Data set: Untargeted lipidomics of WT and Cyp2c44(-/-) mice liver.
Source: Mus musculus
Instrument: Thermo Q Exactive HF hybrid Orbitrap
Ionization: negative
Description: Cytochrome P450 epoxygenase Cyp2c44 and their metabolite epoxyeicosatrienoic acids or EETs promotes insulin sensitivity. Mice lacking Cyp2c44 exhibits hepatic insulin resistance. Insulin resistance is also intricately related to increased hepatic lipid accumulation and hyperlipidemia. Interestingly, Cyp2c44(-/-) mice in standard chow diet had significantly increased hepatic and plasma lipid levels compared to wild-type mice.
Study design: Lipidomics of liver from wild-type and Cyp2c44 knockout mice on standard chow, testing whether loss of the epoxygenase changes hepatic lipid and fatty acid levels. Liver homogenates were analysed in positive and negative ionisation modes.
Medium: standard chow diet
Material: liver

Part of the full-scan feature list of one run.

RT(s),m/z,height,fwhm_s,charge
546,1163.753,4.1e5,5,1
546,816.653,4.1e5,4,-
546,819.743,3.2e5,11,1
546,889.823,3.2e5,6,-
546,947.723,2.2e5,8,1
546,789.623,2.2e5,5,-
546,1215.780,2.1e5,10,-
546,845.758,1.8e5,11,-
546,833.798,1.7e5,5,-
546,847.815,1.7e5,4,-
546,859.775,1.6e5,12,-
546,975.753,1.6e5,5,-
546,717.678,1.5e5,17,-
546,214.969,1.3e5,17,-
546,873.788,1.2e5,9,-
548,638.573,1.4e6,4,1
548,762.509,1.2e6,18,1
548,708.616,1.2e6,5,1
548,885.551,1.1e6,18,1
548,1016.727,1.1e6,4,1
548,551.542,1.0e6,4,1
548,565.557,9.8e5,5,1
548,912.670,9.0e5,4,1
548,773.740,8.3e5,4,1
548,661.651,7.7e5,10,1
548,789.735,6.1e5,11,1
548,405.302,4.8e5,10,1
548,1081.747,4.4e5,5,1
548,845.797,3.8e5,6,-
548,840.659,3.7e5,4,1
548,949.737,3.7e5,8,1
548,847.774,3.6e5,9,1
548,861.792,3.1e5,12,1
548,706.602,2.8e5,4,-
548,791.749,2.8e5,14,1
548,591.573,2.7e5,4,-
548,833.759,2.6e5,3,1
548,1013.730,2.4e5,11,1
548,537.526,2.1e5,12,-
548,973.736,1.9e5,6,-
548,815.788,1.9e5,10,-
548,917.816,1.8e5,6,-
548,577.557,1.8e5,6,-
548,875.809,1.7e5,9,1
548,802.640,1.7e5,6,-
548,821.758,1.7e5,12,-
548,919.835,1.7e5,8,-
548,877.786,1.7e5,11,-
548,887.806,1.7e5,10,-
548,1015.746,1.6e5,8,-
548,1031.735,1.6e5,5,-
548,903.797,1.6e5,9,-
548,873.833,1.5e5,6,-
548,901.823,1.4e5,9,-
548,1039.747,1.4e5,4,-
548,231.932,1.3e5,4,-
548,997.733,1.3e5,8,-
548,704.666,1.3e5,6,-
548,945.849,1.3e5,12,-
548,549.526,1.2e5,18,-
548,687.668,1.2e5,13,-
548,689.682,1.1e6,5,1
548,870.623,7.9e5,3,1
548,814.643,7.8e5,4,1
548,848.617,7.5e5,5,-
548,775.755,7.2e5,4,1
548,1055.734,5.9e5,4,1
548,691.697,5.8e5,4,-
548,738.509,3.6e5,11,1
548,788.523,3.3e5,10,1
548,1084.762,3.2e5,4,-
548,714.509,2.4e5,9,-
548,987.718,1.6e5,5,-
548,283.192,1.5e5,33,-
548,259.119,1.5e5,19,-
548,750.583,1.4e5,4,-
549,797.652,1.5e6,4,1
549,214.420,8.0e5,4,-
549,925.665,6.7e5,4,1
549,214.427,5.6e5,4,-
549,726.627,4.9e5,4,1
549,214.671,4.1e5,4,-
549,214.677,2.9e5,4,-
549,883.690,1.7e5,6,-
551,844.609,1.3e6,4,1
551,863.687,6.6e5,3,1
551,1453.200,5.0e5,4,1
551,824.620,4.4e5,8,1
551,1131.764,2.4e5,5,-
551,726.584,2.1e5,6,-
552,1585.268,2.8e5,5,-
553,876.679,1.0e6,6,-
553,207.916,8.1e5,6,2
553,821.632,7.2e5,5,1
553,207.922,5.8e5,6,-
553,899.647,5.0e5,6,-
553,1559.249,4.3e5,5,-
553,208.167,4.1e5,6,-
553,208.173,3.0e5,5,-
554,746.572,8.1e5,6,1
